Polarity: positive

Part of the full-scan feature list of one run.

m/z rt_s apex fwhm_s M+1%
407.759 408 6.1e0 8 -
100.365 408 5.1e0 8 -
116.971 409 1.5e1 20 -
155.003 410 1.6e1 14 -
211.430 410 1.2e1 16 -
100.957 411 3.5e1 29 -
254.851 411 8.0e0 8 -
112.957 412 3.0e1 28 -
178.990 412 2.8e1 52 -
184.922 412 2.3e1 7 -
149.934 412 1.9e1 12 -
243.886 412 1.9e1 6 -
223.982 412 1.0e1 20 -
179.065 412 6.1e0 7 -
153.125 413 1.4e1 6 -
223.061 413 8.1e0 11 -
189.921 414 1.5e1 10 -
128.952 415 3.6e1 108 -
159.961 415 1.6e1 13 -
183.924 415 1.5e1 9 -
110.977 415 1.3e1 16 -
142.988 416 3.3e1 18 -
155.000 416 1.5e1 10 -
144.962 416 1.4e1 9 -
243.882 417 2.5e1 11 -
118.963 417 1.6e1 11 -
101.594 417 5.1e0 8 -
126.968 418 2.1e1 12 -
109.969 418 1.7e1 52 -
113.013 418 6.5e0 12 -
329.835 418 5.1e0 7 -
153.131 419 1.4e1 5 -
298.088 419 1.0e1 13 -
147.956 420 1.3e1 12 -
101.069 420 1.3e1 16 -
291.889 420 1.1e1 8 -
284.905 420 8.1e0 13 -
128.955 421 2.4e1 8 -
149.023 421 2.1e1 5 -
106.905 421 1.2e1 11 -
293.883 421 9.1e0 12 -
236.938 421 8.1e0 8 -
133.928 421 7.1e0 17 -
181.925 422 2.5e1 55 -
144.955 422 9.1e0 9 -
179.990 422 5.1e0 7 -
149.937 424 2.6e1 5 -
110.976 424 1.7e1 13 -
130.966 425 3.0e1 95 -
313.901 426 1.6e1 14 -
182.964 427 3.0e1 15 -
156.967 427 1.6e1 10 -
345.260 427 1.2e1 7 -
252.856 429 9.1e0 8 -
100.179 429 7.1e0 10 -
250.859 430 1.5e1 9 -
142.986 431 3.1e1 11 -
297.087 431 1.6e1 14 -
281.052 431 1.4e1 8 -
295.891 431 1.2e1 9 -
103.960 432 1.4e1 20 -
144.987 432 6.9e0 7 -
174.955 433 1.1e1 12 -
163.039 434 3.2e1 5 -
130.969 434 2.4e1 10 -
189.924 434 1.5e1 13 -
111.963 434 1.0e1 11 -
156.989 435 2.2e1 12 -
297.076 436 1.9e1 9 -
442.759 436 1.1e1 6 -
100.411 436 6.9e0 6 -
304.859 437 1.8e1 29 -
183.926 437 1.8e1 21 -
211.432 437 9.4e0 10 -
595.169 437 4.1e0 9 -
126.970 438 1.8e1 16 -
117.932 438 1.4e1 9 -
161.973 438 1.2e1 7 -
211.933 438 7.1e0 10 -
100.957 439 2.5e1 21 -
245.883 439 1.2e1 10 -
101.099 439 7.1e0 21 -
158.003 440 2.5e1 11 -
118.959 440 1.5e1 19 -
241.887 440 1.3e1 9 -
125.967 441 3.3e1 8 -
184.925 441 2.8e1 18 -
178.991 441 2.3e1 8 -
155.003 441 2.1e1 23 -
171.150 441 1.0e1 12 -
106.908 441 8.1e0 5 -
208.937 442 7.1e0 8 -
114.966 443 3.0e1 5 -
322.986 444 1.5e1 11 -
391.277 445 1.2e1 17 -
171.972 445 7.1e0 6 -
301.852 446 1.1e1 10 -
179.068 446 8.3e0 7 -
202.422 446 6.1e0 11 -
267.895 447 1.9e1 11 -
